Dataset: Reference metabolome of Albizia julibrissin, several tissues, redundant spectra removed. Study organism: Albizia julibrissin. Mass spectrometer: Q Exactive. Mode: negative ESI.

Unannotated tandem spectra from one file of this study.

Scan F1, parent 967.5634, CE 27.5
[71.013,68];[89.023,58];[101.023,56];[113.023,32];[195.138,83];[223.133,54];[275.202,55];[293.212,1000];[294.216,55];[397.135,151];[415.146,94]

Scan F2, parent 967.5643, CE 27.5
[69.033,24];[71.013,190];[73.028,29];[83.013,20];[85.028,54];[87.008,38];[89.023,165];[97.028,85];[101.023,143];[111.081,41];[113.023,84];[119.034,44];[125.023,64];[137.096,30];[143.034,27];[161.045,35];[165.128,25];[169.122,20];[171.102,63];[179.055,47];[197.118,194];[211.133,53];[221.066,28];[227.128,23];[235.082,54];[247.207,26];[277.217,455];[278.220,38];[291.197,347];[292.200,25];[305.089,21];[309.207,1000];[310.211,68];[379.125,28];[397.135,312];[415.146,126]

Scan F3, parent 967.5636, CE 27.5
[69.033,30];[71.013,260];[72.992,25];[73.028,36];[83.013,25];[85.028,55];[87.008,61];[89.023,200];[97.028,68];[101.023,186];[111.080,80];[113.023,97];[119.034,45];[125.023,79];[143.034,29];[161.044,53];[169.122,33];[171.102,22];[179.056,56];[197.118,391];[199.133,22];[211.134,71];[221.065,28];[227.130,24];[235.082,66];[263.202,38];[277.217,580];[278.220,31];[291.197,317];[305.088,27];[309.207,1000];[310.211,48];[379.124,39];[397.135,471];[398.137,23];[415.146,188]

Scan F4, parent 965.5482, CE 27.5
[71.013,195];[72.992,21];[73.028,31];[85.028,48];[87.008,47];[89.023,156];[97.028,25];[101.023,136];[109.065,61];[111.044,33];[113.023,74];[119.034,45];[125.023,64];[143.034,33];[161.045,32];[179.055,42];[209.118,21];[211.134,20];[221.066,21];[235.082,48];[245.191,35];[277.217,579];[278.220,29];[289.181,1000];[290.185,46];[307.192,41];[379.126,58];[397.136,417];[398.139,28];[415.146,137];[947.537,34]

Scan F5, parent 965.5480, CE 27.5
[71.013,159];[73.028,21];[83.013,29];[85.028,36];[87.008,36];[89.023,145];[97.028,28];[101.023,125];[109.065,74];[111.044,21];[113.023,72];[119.034,42];[125.023,44];[143.034,31];[161.045,36];[179.056,52];[195.139,24];[235.082,45];[245.191,50];[255.232,27];[277.217,449];[278.221,27];[289.181,1000];[290.185,61];[307.192,72];[379.124,49];[397.135,333];[415.146,101]

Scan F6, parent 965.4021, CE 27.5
[71.013,426];[72.992,48];[73.028,133];[81.033,38];[83.013,50];[85.028,216];[89.023,122];[99.008,85];[99.044,35];[101.023,138];[103.039,66];[109.028,52];[113.023,49];[121.101,101];[127.039,27];[145.050,48];[150.032,43];[153.018,29];[159.044,42];[160.052,125];[161.060,41];[163.039,63];[164.047,31];[165.092,38];[175.076,93];[177.055,35];[178.063,60];[193.085,39];[306.076,25];[329.165,1000];[330.171,57];[341.109,26];[359.151,54];[635.233,56];[653.245,729];[654.247,93]

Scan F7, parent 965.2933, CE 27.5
[71.013,115];[81.033,149];[83.013,146];[89.023,112];[95.049,99];[97.028,144];[109.028,91];[119.049,186];[121.028,88];[123.044,291];[125.023,341];[135.044,113];[137.023,238];[139.039,117];[149.024,115];[151.039,139];[167.034,449];[175.003,89];[179.034,196];[190.026,278];[191.034,92];[197.045,131];[205.050,273];[209.045,461];[223.061,97];[239.056,250];[249.113,135];[429.176,173];[725.209,1000];[726.215,121];[755.219,868];[756.220,103];[785.230,312];[827.239,118];[845.254,136];[857.252,96]

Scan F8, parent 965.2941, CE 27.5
[81.033,169];[83.013,175];[95.049,73];[97.028,105];[99.044,84];[109.028,117];[119.049,157];[121.029,95];[123.044,306];[125.023,334];[137.023,209];[139.039,143];[149.024,145];[151.039,123];[163.039,77];[164.047,96];[167.034,506];[175.003,78];[179.034,236];[190.027,301];[191.033,108];[197.045,109];[205.050,319];[209.045,525];[223.061,108];[239.056,240];[269.067,78];[725.209,1000];[726.212,138];[755.220,919];[756.224,163];[785.231,327];[827.241,122];[845.255,169];[857.254,85];[965.291,79]

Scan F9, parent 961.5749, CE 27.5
[71.013,408];[73.028,49];[83.013,50];[83.049,57];[85.028,87];[87.008,70];[89.023,319];[97.028,63];[101.023,277];[113.024,138];[119.034,97];[125.023,102];[143.034,42];[153.091,191];[161.045,62];[171.102,306];[179.056,70];[197.118,51];[209.118,423];[235.083,87];[255.233,1000];[256.237,64];[289.182,123];[307.192,760];[308.195,50];[325.202,648];[326.206,54];[379.125,77];[397.135,858];[415.145,197];[653.376,64];[687.324,82];[705.337,114];[943.564,224];[944.568,54];[961.573,148]

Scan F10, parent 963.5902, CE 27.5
[69.033,24];[71.013,180];[73.028,23];[85.028,82];[87.008,34];[89.023,138];[97.028,38];[97.065,24];[101.023,124];[113.023,58];[119.034,37];[125.023,44];[143.034,23];[161.045,29];[171.102,203];[179.055,34];[183.139,22];[211.134,104];[221.118,20];[229.144,67];[235.082,52];[255.233,357];[256.236,23];[291.198,37];[309.207,76];[327.218,1000];[328.221,60];[397.135,511];[398.138,30];[415.146,145];[653.377,50];[707.349,43];[725.361,26]

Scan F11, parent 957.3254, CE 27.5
[71.013,144];[72.992,56];[73.028,22];[75.008,119];[83.013,24];[85.028,150];[87.008,39];[89.023,39];[95.013,21];[99.008,38];[101.023,36];[103.003,22];[113.023,171];[131.034,32];[151.003,39];[173.045,31];[175.024,24];[193.035,120];[235.046,77];[255.030,60];[271.025,99];[300.028,199];[301.035,163];[337.078,54];[355.089,31];[447.094,336];[448.098,31];[509.224,1000];[510.228,102]

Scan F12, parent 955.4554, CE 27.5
[69.033,28];[71.013,536];[72.992,40];[73.028,122];[81.033,31];[83.013,59];[85.028,247];[89.023,224];[96.959,16];[99.008,48];[99.044,20];[101.023,86];[103.039,32];[111.044,29];[113.023,40];[119.086,238];[121.101,107];[131.034,30];[163.076,47];[165.091,94];[167.107,57];[181.087,24];[183.102,65];[207.102,21];[309.134,29];[311.149,20];[315.145,82];[327.145,27];[329.160,46];[627.306,49];[639.302,62];[657.313,47];[925.439,17];[937.445,240];[938.441,29];[955.455,1000]

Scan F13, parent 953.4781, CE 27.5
[71.013,662];[72.992,93];[73.028,238];[81.033,70];[83.013,72];[83.049,64];[85.028,373];[87.007,31];[89.023,175];[96.959,25];[97.028,31];[99.008,62];[99.044,63];[99.925,40];[101.023,195];[103.039,86];[108.020,26];[109.029,38];[116.928,323];[119.034,32];[121.101,239];[125.024,31];[127.039,28];[165.091,158];[167.107,101];[183.102,28];[201.113,30];[209.118,70];[291.198,26];[309.207,30];[311.149,64];[329.161,458];[623.305,90];[641.318,377];[791.425,24];[953.476,1000]

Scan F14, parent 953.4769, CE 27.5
[71.013,557];[72.992,70];[73.028,194];[78.957,20];[81.033,67];[83.012,65];[83.049,40];[85.028,327];[87.007,22];[89.023,129];[99.008,63];[99.044,60];[101.023,124];[103.039,111];[109.028,48];[116.927,92];[119.034,35];[121.101,193];[127.039,33];[139.112,18];[165.091,159];[167.107,69];[171.101,22];[183.101,22];[209.118,64];[211.134,28];[291.196,25];[309.206,55];[311.150,56];[329.160,383];[397.134,30];[623.309,96];[624.314,20];[641.316,366];[642.325,22];[953.475,1000]

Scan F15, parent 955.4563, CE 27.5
[69.033,49];[71.013,1000];[72.992,85];[73.028,250];[83.013,103];[85.028,437];[89.023,458];[92.049,55];[96.959,168];[99.008,105];[101.023,223];[103.039,55];[113.023,61];[119.034,59];[119.086,243];[121.101,203];[131.034,74];[163.076,104];[165.092,164];[167.107,79];[311.149,49];[313.130,77];[315.145,286];[329.161,340];[623.308,62];[625.287,69];[639.302,597];[640.306,62];[641.319,420];[657.312,57];[787.396,89];[805.867,56];[925.446,308];[937.444,375];[938.447,52];[955.456,512]

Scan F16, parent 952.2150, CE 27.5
[109.028,69];[137.023,51];[148.016,97];[149.024,46];[151.003,97];[163.003,38];[164.034,34];[177.019,197];[178.998,73];[186.019,43];[204.030,101];[214.013,38];[230.009,62];[243.030,44];[255.030,63];[271.025,172];[272.032,32];[299.020,47];[300.027,269];[301.035,180];[316.020,57];[317.030,100];[322.036,49];[340.046,170];[357.050,84];[358.057,109];[368.099,139];[394.078,151];[447.093,328];[448.098,44];[463.088,82];[486.105,89];[503.104,33];[503.212,39];[504.115,1000];[505.119,89]

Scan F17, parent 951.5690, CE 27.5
[71.013,149];[73.028,22];[80.964,21];[83.012,22];[85.028,40];[87.008,42];[89.023,132];[97.028,24];[101.023,107];[113.023,68];[119.034,28];[125.023,49];[143.034,23];[161.045,28];[179.055,31];[195.139,83];[221.066,24];[223.134,64];[235.082,56];[275.201,66];[277.217,392];[278.220,26];[293.212,1000];[294.215,63];[379.125,32];[397.135,286];[398.140,20];[415.146,112]

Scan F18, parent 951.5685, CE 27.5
[71.012,169];[73.028,32];[79.956,32];[80.964,46];[85.028,40];[87.008,46];[89.023,119];[97.028,21];[101.023,113];[113.023,76];[119.034,38];[125.024,58];[143.034,20];[161.044,34];[179.055,31];[195.139,73];[223.134,47];[235.082,49];[275.201,46];[277.217,429];[278.221,31];[293.212,1000];[294.216,66];[305.088,21];[379.125,30];[397.135,368];[415.145,112]

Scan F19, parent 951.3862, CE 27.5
[71.013,475];[72.992,37];[73.028,92];[75.007,38];[83.013,57];[85.028,221];[87.007,29];[89.023,226];[99.008,80];[101.023,64];[113.023,101];[121.101,75];[131.034,74];[149.044,22];[150.032,32];[159.044,22];[160.052,100];[161.060,27];[165.091,29];[175.076,77];[177.055,23];[178.063,23];[315.145,1000];[316.149,41];[329.139,350];[359.151,40];[447.093,23];[491.213,246];[635.235,43];[653.245,495];[654.247,57]

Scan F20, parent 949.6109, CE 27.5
[71.013,140];[73.028,21];[85.028,33];[87.007,33];[89.023,127];[97.028,26];[101.023,99];[113.023,52];[119.034,36];[125.023,56];[143.035,21];[161.045,29];[179.056,23];[195.139,130];[209.117,25];[235.082,53];[255.233,340];[256.236,22];[277.217,120];[287.077,21];[295.228,1000];[296.231,56];[305.088,31];[397.135,589];[398.138,26];[415.146,160];[653.378,39]

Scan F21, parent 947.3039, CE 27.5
[71.013,132];[72.992,22];[73.028,22];[75.007,96];[85.028,114];[87.008,35];[89.023,22];[93.033,81];[99.007,28];[101.023,31];[111.044,31];[113.023,124];[117.034,20];[119.049,94];[137.023,33];[145.029,83];[155.034,55];[163.039,91];[173.045,316];[191.055,144];[233.066,1000];[234.071,41];[299.056,30];[306.077,21];[319.082,174];[337.093,29];[379.104,126];[523.203,773];[524.207,66]

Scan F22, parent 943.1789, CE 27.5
[70.066,42];[110.000,45];[111.008,22];[139.003,78];[151.003,49];[165.990,59];[166.998,38];[173.044,29];[178.998,59];[227.035,26];[233.066,31];[242.022,21];[243.030,45];[255.030,86];[270.017,44];[271.025,276];[272.028,27];[287.020,157];[299.020,153];[300.027,244];[301.035,121];[316.022,430];[317.030,218];[463.088,357];[464.093,35];[478.070,21];[479.083,1000];[480.087,76]

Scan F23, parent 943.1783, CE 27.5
[110.000,37];[111.008,22];[139.003,41];[151.003,47];[165.990,45];[166.997,23];[178.998,48];[227.035,26];[243.030,47];[255.029,55];[270.017,33];[271.025,265];[272.029,22];[287.020,112];[298.012,24];[299.019,147];[300.027,257];[301.035,127];[316.022,400];[317.030,205];[463.088,366];[464.091,36];[478.076,28];[479.083,1000];[480.086,90]

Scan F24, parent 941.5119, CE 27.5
[69.033,41];[71.013,212];[73.028,36];[79.956,44];[80.964,171];[85.028,60];[87.008,55];[89.023,135];[94.980,34];[97.028,28];[101.023,184];[113.023,84];[116.927,63];[119.034,48];[125.024,68];[143.034,26];[164.986,32];[167.107,36];[179.055,60];[179.143,34];[195.139,124];[205.123,103];[223.133,1000];[224.136,61];[225.007,41];[235.083,58];[277.217,601];[278.219,48];[379.125,98];[397.135,460];[415.146,97];[603.266,149];[621.277,140];[861.435,30];[881.492,29];[897.454,36]

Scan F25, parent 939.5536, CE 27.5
[69.033,24];[71.013,146];[72.992,39];[73.028,25];[85.028,46];[89.023,124];[101.023,104];[113.024,45];[119.034,29];[125.024,62];[137.148,26];[183.138,92];[211.133,1000];[212.137,65];[228.874,26];[235.082,69];[255.233,636];[256.236,30];[279.232,102];[379.126,130];[397.135,454];[415.147,81];[591.263,83];[609.272,38];[635.364,51];[653.373,101]

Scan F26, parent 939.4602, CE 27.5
[69.033,28];[71.013,789];[72.992,95];[73.028,193];[75.007,32];[76.876,27];[78.958,35];[81.033,30];[83.013,62];[83.049,46];[85.028,309];[89.023,244];[92.049,44];[96.959,32];[99.008,69];[99.044,35];[101.023,128];[103.039,36];[109.028,36];[113.023,68];[121.101,143];[136.039,29];[165.091,115];[167.107,65];[183.102,31];[311.150,67];[315.145,153];[329.160,250];[359.826,29];[459.035,27];[623.309,49];[627.301,110];[641.317,241];[642.328,34];[866.371,30];[939.461,1000]

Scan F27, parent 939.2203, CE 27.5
[71.013,24];[108.021,295];[109.028,111];[132.021,35];[133.029,24];[134.037,43];[151.003,26];[152.011,403];[153.018,104];[160.016,146];[161.024,114];[175.039,144];[193.050,32];[255.030,32];[271.025,95];[272.028,27];[299.019,31];[300.027,133];[301.034,124];[302.039,40];[315.072,105];[447.092,109];[448.097,29];[491.120,1000];[492.123,84]

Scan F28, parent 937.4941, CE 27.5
[71.013,25];[80.964,25];[99.925,123];[116.928,1000];[117.928,39];[211.133,138];[277.217,59];[397.136,63];[591.271,21]

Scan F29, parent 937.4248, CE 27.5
[481.148,26];[495.168,75];[536.170,21];[551.194,250];[552.196,51];[572.157,27];[586.172,22];[595.185,25];[627.210,1000];[628.212,176];[629.211,29]

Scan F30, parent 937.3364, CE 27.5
[71.012,147];[73.028,97];[85.028,60];[99.008,270];[101.023,195];[113.023,61];[119.049,221];[123.044,56];[125.023,58];[137.023,175];[151.003,145];[160.016,59];[163.039,198];[165.018,814];[166.026,370];[167.034,191];[175.039,77];[177.019,73];[180.042,547];[181.050,276];[191.055,64];[195.066,975];[207.065,63];[210.053,73];[225.077,199];[255.030,74];[271.024,115];[273.077,200];[300.028,182];[301.035,56];[337.093,74];[417.157,104];[501.140,194];[519.172,1000];[520.177,86];[937.325,73]

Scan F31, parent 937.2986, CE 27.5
[107.013,43];[109.028,35];[151.003,135];[175.039,21];[178.998,44];[199.039,28];[226.027,23];[227.034,45];[243.030,66];[254.022,24];[255.029,55];[271.025,605];[272.029,35];[299.020,471];[300.027,448];[301.035,1000];[302.039,51];[447.093,408];[448.096,35];[491.120,59];[790.230,20];[791.238,117];[937.298,336]

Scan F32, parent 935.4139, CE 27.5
[68.997,48];[71.013,367];[72.992,76];[73.028,46];[75.008,132];[83.012,41];[85.028,147];[87.008,192];[89.023,81];[93.033,29];[99.008,366];[101.023,82];[113.024,104];[113.995,106];[115.002,61];[125.023,35];[127.003,133];[129.018,56];[156.005,70];[171.101,79];[174.016,227];[175.023,69];[183.139,35];[201.112,46];[207.102,34];[209.117,105];[211.134,39];[225.112,30];[227.127,27];[249.062,31];[291.196,27];[305.213,27];[309.206,52];[327.217,113];[397.134,68];[935.411,1000]

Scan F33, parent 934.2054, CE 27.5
[65.002,20];[107.013,39];[151.003,120];[160.039,38];[169.013,30];[178.998,120];[227.034,26];[243.030,35];[255.029,80];[271.025,200];[272.031,33];[283.025,27];[294.041,22];[295.024,42];[299.020,385];[300.027,223];[301.035,219];[313.035,64];[322.035,49];[339.038,195];[340.046,175];[446.085,96];[447.093,281];[448.098,24];[486.104,1000];[487.109,91]

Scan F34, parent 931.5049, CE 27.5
[71.012,167];[89.023,100];[101.023,85];[104.926,51];[139.828,69];[163.111,73];[209.118,1000];[211.134,112];[227.128,216];[255.232,503];[379.124,149];[397.137,529];[415.143,131];[437.781,91];[461.903,63];[520.170,74];[589.251,104];[607.253,65];[653.376,158];[656.031,67];[668.912,68];[755.079,76];[931.508,293]

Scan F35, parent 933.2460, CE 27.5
[71.012,73];[73.028,26];[85.028,47];[89.023,25];[93.033,29];[96.959,55];[101.023,25];[113.023,41];[117.033,32];[119.049,761];[132.020,63];[134.036,132];[137.023,30];[145.029,95];[149.060,41];[160.016,217];[163.003,29];[163.039,745];[175.039,269];[178.026,42];[193.050,166];[227.035,322];[229.050,63];[255.030,530];[256.036,74];[257.045,44];[284.033,596];[285.040,577];[286.043,42];[307.082,51];[323.078,25];[337.093,296];[431.098,1000];[432.102,84];[501.140,857];[502.143,92]

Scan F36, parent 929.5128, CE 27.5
[71.013,172];[73.028,22];[85.028,36];[87.008,44];[89.023,124];[97.028,32];[101.023,105];[113.023,61];[119.034,29];[125.023,56];[143.035,23];[161.045,21];[179.056,42];[183.139,61];[193.123,20];[209.118,28];[211.134,1000];[212.137,32];[235.082,49];[277.217,475];[278.220,33];[305.089,20];[379.124,92];[397.135,343];[415.145,77];[591.266,54];[609.277,59]

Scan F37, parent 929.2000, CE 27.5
[69.971,35];[71.049,31];[95.049,81];[97.028,107];[109.028,78];[139.039,250];[151.003,30];[153.019,202];[165.018,116];[183.029,432];[243.030,69];[255.030,173];[271.025,407];[272.030,33];[300.028,836];[301.033,76];[319.046,110];[609.146,1000];[610.149,134]

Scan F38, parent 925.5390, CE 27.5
[69.935,114];[71.013,754];[72.992,29];[73.028,34];[79.956,88];[80.964,101];[81.952,43];[82.960,29];[85.028,52];[87.008,48];[89.023,109];[97.028,50];[101.023,119];[109.065,35];[113.023,82];[116.927,131];[125.023,52];[143.034,32];[161.045,29];[171.102,367];[199.097,83];[201.113,84];[207.102,131];[225.007,43];[225.113,74];[277.218,1000];[278.221,61];[283.264,450];[284.267,28];[397.136,247];[415.145,87];[634.730,27];[750.422,31];[751.417,57];[847.123,27];[889.523,32]

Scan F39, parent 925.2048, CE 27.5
[107.013,24];[151.003,106];[163.003,26];[178.998,51];[227.035,28];[243.030,64];[255.030,146];[271.025,370];[272.029,31];[299.020,139];[300.027,590];[301.035,430];[315.051,78];[447.093,1000];[448.097,86];[477.106,168]

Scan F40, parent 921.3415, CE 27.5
[71.013,202];[73.028,117];[85.028,64];[89.023,62];[99.008,303];[101.023,204];[113.023,85];[137.024,110];[151.003,294];[151.039,80];[161.024,158];[166.026,788];[175.039,69];[176.047,145];[179.034,342];[181.050,698];[191.055,62];[191.071,73];[194.058,392];[205.050,112];[206.058,60];[209.081,1000];[271.025,216];[299.020,268];[300.027,112];[315.051,67];[387.102,148];[387.154,97];[402.130,108];[403.140,87];[417.155,398];[503.177,870];[504.181,70];[591.138,97];[627.244,131];[921.334,365]
